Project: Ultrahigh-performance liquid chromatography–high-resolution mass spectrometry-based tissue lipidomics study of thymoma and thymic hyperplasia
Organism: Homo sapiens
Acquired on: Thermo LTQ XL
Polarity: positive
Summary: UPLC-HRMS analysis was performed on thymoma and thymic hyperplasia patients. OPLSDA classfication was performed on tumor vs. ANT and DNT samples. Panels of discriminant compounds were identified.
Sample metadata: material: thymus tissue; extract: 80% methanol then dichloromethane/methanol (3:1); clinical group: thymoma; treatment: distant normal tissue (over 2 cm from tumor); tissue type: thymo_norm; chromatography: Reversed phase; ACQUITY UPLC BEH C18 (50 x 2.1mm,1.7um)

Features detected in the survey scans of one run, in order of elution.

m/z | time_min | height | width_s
983.807 | 15.54 | 4.1e3 | 38
146.173 | 15.54 | 3.0e3 | 75
486.500 | 15.54 | 2.9e3 | 5
116.081 | 15.54 | 2.7e3 | 5
331.339 | 15.54 | 2.4e3 | 6
810.715 | 15.55 | 4.1e3 | 26
925.787 | 15.55 | 2.8e3 | 15
114.065 | 15.57 | 1.2e4 | 32
378.999 | 15.57 | 8.0e3 | 104
794.700 | 15.57 | 5.5e3 | 13
774.656 | 15.57 | 4.8e3 | 16
732.611 | 15.57 | 3.4e3 | 27
180.080 | 15.57 | 2.8e3 | 27
131.117 | 15.57 | 2.7e3 | 17
874.747 | 15.57 | 2.7e3 | 12
182.164 | 15.57 | 2.5e3 | 35
152.070 | 15.57 | 2.4e3 | 47
108.921 | 15.59 | 4.9e4 | 6
109.033 | 15.59 | 4.4e4 | 6
109.143 | 15.59 | 3.9e4 | 5
109.254 | 15.59 | 2.0e4 | 4
736.641 | 15.59 | 1.4e4 | 17
836.730 | 15.59 | 7.7e3 | 22
1031.285 | 15.59 | 5.6e3 | 6
789.676 | 15.59 | 5.1e3 | 21
1022.297 | 15.59 | 3.4e3 | 4
981.321 | 15.59 | 3.1e3 | 4
188.127 | 15.59 | 2.5e3 | 8
633.635 | 15.59 | 2.4e3 | 5
650.642 | 15.61 | 3.6e4 | 7
744.650 | 15.61 | 2.4e4 | 10
880.756 | 15.61 | 1.5e4 | 8
843.727 | 15.61 | 9.6e3 | 8
695.699 | 15.61 | 7.1e3 | 6
711.629 | 15.61 | 6.7e3 | 13
662.677 | 15.61 | 6.5e3 | 7
602.584 | 15.61 | 5.5e3 | 24
876.763 | 15.61 | 4.0e3 | 30
979.832 | 15.61 | 3.2e3 | 13
699.592 | 15.62 | 2.1e4 | 11
